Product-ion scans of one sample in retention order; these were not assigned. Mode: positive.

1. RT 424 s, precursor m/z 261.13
79.51, 70; 117.62, 85; 154.93, 77; 178.95, 67; 185.80, 119; 204.97, 57; 206.15, 75; 237.96, 62; 260.75, 60; 261.13, 1000

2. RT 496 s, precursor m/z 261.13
103.98, 72; 111.70, 114; 131.00, 103; 146.98, 74; 149.92, 78; 169.58, 83; 178.38, 77; 181.25, 77; 246.18, 100; 249.05, 75; 250.06, 78; 261.02, 89; 261.08, 78; 261.13, 1000

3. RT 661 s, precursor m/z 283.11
75.66, 66; 113.05, 62; 176.15, 60; 181.51, 60; 192.02, 59; 211.06, 206; 220.36, 67; 235.89, 75; 242.88, 67; 259.95, 56; 264.12, 93; 281.10, 116; 281.19, 69; 283.12, 1000

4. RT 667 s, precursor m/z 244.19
47.76, 69; 77.05, 62; 89.93, 61; 124.11, 64; 154.16, 71; 157.61, 66; 180.17, 84; 181.17, 97; 182.17, 70; 198.19, 138; 208.17, 112; 208.75, 65; 226.18, 1000; 227.18, 143

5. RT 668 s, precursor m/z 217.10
95.69, 87; 111.34, 94; 147.94, 65; 148.01, 73; 163.14, 62; 168.42, 55; 178.97, 59; 194.95, 130; 200.14, 60; 215.15, 63; 217.10, 1000

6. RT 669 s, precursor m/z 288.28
51.30, 103; 150.87, 75; 176.89, 63; 184.89, 60; 185.93, 61; 214.67, 81; 219.72, 65; 226.42, 72; 240.23, 65; 246.85, 65; 251.40, 72; 276.52, 64; 288.15, 103; 288.29, 1000

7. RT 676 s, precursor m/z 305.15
51.39, 76; 65.52, 94; 98.68, 79; 108.70, 87; 121.84, 76; 133.77, 84; 141.19, 89; 151.13, 81; 159.65, 79; 179.88, 76; 202.51, 97; 263.91, 173; 278.89, 97; 305.16, 1000

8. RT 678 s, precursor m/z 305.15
49.39, 71; 66.81, 74; 82.99, 71; 140.85, 91; 159.21, 80; 237.16, 67; 246.22, 71; 263.90, 133; 276.17, 67; 281.91, 72; 283.04, 69; 288.26, 74; 303.28, 66; 305.15, 1000

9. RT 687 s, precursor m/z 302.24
167.84, 1000; 196.42, 877; 200.87, 754; 230.99, 684; 238.05, 842; 244.20, 877; 245.21, 842; 245.91, 790; 252.18, 631; 281.91, 790; 283.15, 421; 283.18, 842; 302.25, 719

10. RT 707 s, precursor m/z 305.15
122.08, 64; 128.84, 32; 143.52, 42; 199.00, 36; 222.87, 31; 237.95, 34; 247.91, 34; 256.26, 77; 277.04, 33; 280.87, 51; 302.49, 31; 305.16, 1000; 305.24, 38; 305.29, 117

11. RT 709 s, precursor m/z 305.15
76.37, 66; 133.60, 74; 155.96, 81; 168.37, 68; 198.19, 66; 207.10, 64; 213.27, 66; 225.91, 81; 256.26, 462; 257.26, 119; 258.27, 72; 286.28, 97; 305.16, 1000; 305.29, 284

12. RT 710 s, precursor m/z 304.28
63.41, 49; 108.20, 59; 118.08, 45; 146.91, 55; 148.78, 48; 157.43, 45; 174.63, 49; 217.60, 51; 256.26, 228; 257.26, 45; 258.28, 52; 273.10, 49; 287.73, 51; 304.28, 1000

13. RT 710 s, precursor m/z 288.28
47.75, 65; 76.39, 58; 92.44, 64; 95.06, 58; 106.09, 71; 158.94, 69; 183.82, 75; 227.27, 66; 243.20, 77; 252.95, 71; 269.27, 79; 269.50, 71; 271.28, 65; 288.29, 1000

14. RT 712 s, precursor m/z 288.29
69.42, 50; 98.35, 48; 141.46, 43; 158.96, 46; 190.87, 55; 200.93, 62; 225.87, 46; 245.97, 52; 263.04, 45; 263.90, 51; 268.26, 117; 270.28, 86; 274.22, 45; 288.29, 1000

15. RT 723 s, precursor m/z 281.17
60.53, 85; 81.38, 70; 99.44, 90; 109.85, 70; 153.17, 59; 161.02, 62; 169.92, 65; 177.12, 64; 237.86, 70; 250.44, 76; 252.14, 78; 279.14, 59; 279.19, 134; 281.17, 1000

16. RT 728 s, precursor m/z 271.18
68.26, 86; 103.01, 81; 128.95, 72; 134.97, 81; 140.45, 81; 158.96, 115; 159.93, 104; 171.62, 77; 254.95, 84; 264.21, 77; 267.12, 84; 269.21, 78; 271.19, 1000; 271.28, 207

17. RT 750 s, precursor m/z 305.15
66.36, 64; 73.28, 63; 112.61, 64; 123.39, 86; 190.87, 99; 224.60, 71; 233.29, 63; 255.89, 66; 262.86, 64; 263.91, 132; 270.90, 66; 272.06, 62; 305.16, 1000; 305.29, 83

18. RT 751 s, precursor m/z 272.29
74.50, 71; 106.52, 68; 110.76, 65; 143.98, 61; 157.93, 58; 158.96, 122; 175.06, 69; 219.89, 71; 233.03, 74; 234.79, 75; 238.14, 65; 258.02, 58; 270.31, 146; 272.29, 1000

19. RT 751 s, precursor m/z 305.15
46.05, 50; 61.32, 54; 177.22, 59; 191.11, 67; 208.62, 65; 226.18, 56; 243.90, 55; 258.90, 69; 263.18, 54; 263.91, 51; 265.12, 60; 297.39, 61; 305.16, 1000; 305.25, 60

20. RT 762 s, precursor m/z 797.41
52.57, 86; 145.05, 120; 183.06, 118; 201.08, 96; 311.25, 256; 312.26, 105; 395.27, 138; 419.27, 86; 437.30, 169; 455.31, 420; 456.30, 125; 473.32, 176; 636.39, 91; 797.42, 1000

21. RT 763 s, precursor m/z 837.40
156.03, 56; 215.97, 46; 245.22, 50; 282.62, 46; 388.67, 67; 449.12, 44; 509.17, 55; 513.30, 111; 527.16, 49; 583.21, 67; 605.72, 58; 675.36, 109; 676.36, 104; 837.41, 1000

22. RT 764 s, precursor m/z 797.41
78.04, 124; 103.04, 122; 127.04, 164; 183.07, 83; 260.73, 113; 311.26, 218; 354.28, 107; 395.31, 88; 455.31, 191; 456.29, 91; 457.32, 103; 473.31, 144; 717.25, 86; 797.41, 1000

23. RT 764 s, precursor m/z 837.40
187.16, 66; 294.94, 62; 346.18, 83; 410.80, 66; 488.76, 74; 513.30, 80; 566.79, 60; 578.30, 60; 675.35, 119; 677.34, 62; 698.72, 74; 705.43, 71; 835.44, 62; 837.41, 1000

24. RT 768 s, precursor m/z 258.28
58.96, 310; 84.36, 414; 90.09, 324; 95.43, 310; 115.57, 324; 120.13, 345; 159.14, 331; 167.62, 324; 169.92, 379; 199.75, 365; 215.01, 455; 218.46, 372; 256.29, 1000; 258.28, 931

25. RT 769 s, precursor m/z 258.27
93.07, 403; 112.19, 473; 124.07, 333; 131.72, 520; 154.05, 357; 156.45, 419; 199.58, 403; 222.03, 372; 232.93, 326; 242.98, 341; 256.12, 318; 256.30, 628; 258.21, 310; 258.27, 1000

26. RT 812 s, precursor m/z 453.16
96.46, 94; 183.06, 85; 185.52, 92; 192.14, 106; 201.14, 79; 235.74, 98; 251.02, 108; 269.06, 81; 316.90, 89; 358.82, 92; 372.24, 98; 433.77, 87; 453.17, 1000; 453.39, 79

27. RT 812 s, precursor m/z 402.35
102.09, 82; 127.37, 90; 160.68, 73; 195.12, 71; 283.26, 1000; 284.26, 147; 307.19, 73; 335.83, 71; 347.17, 71; 379.80, 71; 386.98, 71; 400.07, 74; 402.27, 91; 402.36, 680

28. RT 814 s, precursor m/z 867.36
252.84, 25; 299.48, 29; 300.59, 29; 326.17, 24; 354.31, 24; 373.29, 25; 437.19, 40; 452.83, 27; 452.90, 26; 453.17, 1000; 454.17, 434; 455.17, 172; 456.17, 66; 771.26, 24

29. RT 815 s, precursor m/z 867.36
70.93, 24; 238.14, 30; 366.79, 26; 379.77, 27; 435.90, 27; 438.35, 27; 452.28, 26; 453.04, 33; 453.17, 1000; 453.76, 27; 454.17, 264; 455.17, 117; 456.16, 78; 715.72, 33

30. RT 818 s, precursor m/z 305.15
85.18, 51; 88.77, 55; 90.90, 44; 125.06, 63; 157.12, 49; 172.86, 47; 214.44, 48; 214.56, 52; 234.80, 51; 281.92, 49; 284.11, 53; 303.13, 127; 305.00, 51; 305.16, 1000

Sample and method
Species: Peltigera hymenina (lichen)
Mass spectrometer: maXis
Method: UHPLC C18, Maxis Q-TOF, positive ESI
Extract: 50:50 acetonitrile/water
Material: lichen surface scrape
Title: Peltigera sp Lichen Average Surface Scrape
Accession: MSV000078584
